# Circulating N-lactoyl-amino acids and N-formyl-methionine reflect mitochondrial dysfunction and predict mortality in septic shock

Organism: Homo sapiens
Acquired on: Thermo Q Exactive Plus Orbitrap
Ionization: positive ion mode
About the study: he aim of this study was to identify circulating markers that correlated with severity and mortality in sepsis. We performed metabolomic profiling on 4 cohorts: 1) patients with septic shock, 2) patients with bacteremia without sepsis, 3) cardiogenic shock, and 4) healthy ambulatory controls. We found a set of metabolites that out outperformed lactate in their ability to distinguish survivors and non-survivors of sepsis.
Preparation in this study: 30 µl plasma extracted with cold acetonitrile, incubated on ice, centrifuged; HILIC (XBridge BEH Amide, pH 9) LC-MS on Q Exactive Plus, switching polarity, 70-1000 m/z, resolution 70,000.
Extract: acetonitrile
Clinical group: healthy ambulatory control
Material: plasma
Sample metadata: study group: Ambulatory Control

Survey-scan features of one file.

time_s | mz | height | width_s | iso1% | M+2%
316 | 146.092 | 2.8e5 | 7 | - | -
316 | 413.141 | 2.6e5 | 5 | - | -
316 | 396.038 | 2.6e5 | 5 | - | -
316 | 240.061 | 2.5e5 | 5 | - | -
316 | 81.045 | 2.1e5 | 19 | - | -
316 | 147.113 | 2.1e5 | 12 | - | -
316 | 191.103 | 2.0e5 | 6 | - | -
316 | 307.138 | 1.8e5 | 4 | - | -
316 | 189.123 | 1.8e5 | 5 | - | -
316 | 198.124 | 1.8e5 | 4 | - | -
316 | 208.118 | 1.4e5 | 6 | - | -
316 | 324.115 | 1.3e5 | 4 | - | -
316 | 161.038 | 1.2e5 | 6 | - | -
316 | 170.092 | 1.2e5 | 21 | - | -
316 | 202.102 | 1.1e5 | 12 | - | -
316 | 112.051 | 1.0e5 | 8 | - | -
316 | 202.082 | 9.7e4 | 5 | - | -
316 | 327.068 | 9.5e4 | 8 | - | -
316 | 355.093 | 9.1e4 | 8 | - | -
316 | 349.150 | 8.4e4 | 5 | - | -
316 | 312.050 | 7.7e4 | 15 | - | -
316 | 265.104 | 7.1e4 | 5 | - | -
316 | 318.095 | 6.4e4 | 7 | - | -
316 | 349.073 | 4.5e4 | 6 | - | -
316 | 200.014 | 4.4e4 | 6 | - | -
316 | 138.066 | 4.0e4 | 15 | - | -
316 | 126.066 | 3.6e4 | 16 | - | -
317 | 396.108 | 6.8e5 | 5 | 18 | -
317 | 205.118 | 4.9e5 | 6 | 7 | -
317 | 191.018 | 4.8e5 | 6 | - | -
317 | 285.156 | 4.5e5 | 5 | - | -
317 | 110.071 | 2.4e5 | 7 | - | -
317 | 334.139 | 2.3e5 | 5 | - | -
317 | 258.108 | 1.5e5 | 5 | - | -
317 | 268.148 | 1.4e5 | 4 | - | -
317 | 270.121 | 1.4e5 | 5 | - | -
317 | 270.097 | 1.2e5 | 5 | - | -
317 | 194.102 | 9.5e4 | 18 | - | -
317 | 124.039 | 8.6e4 | 24 | - | -
317 | 116.098 | 8.1e4 | 7 | - | -
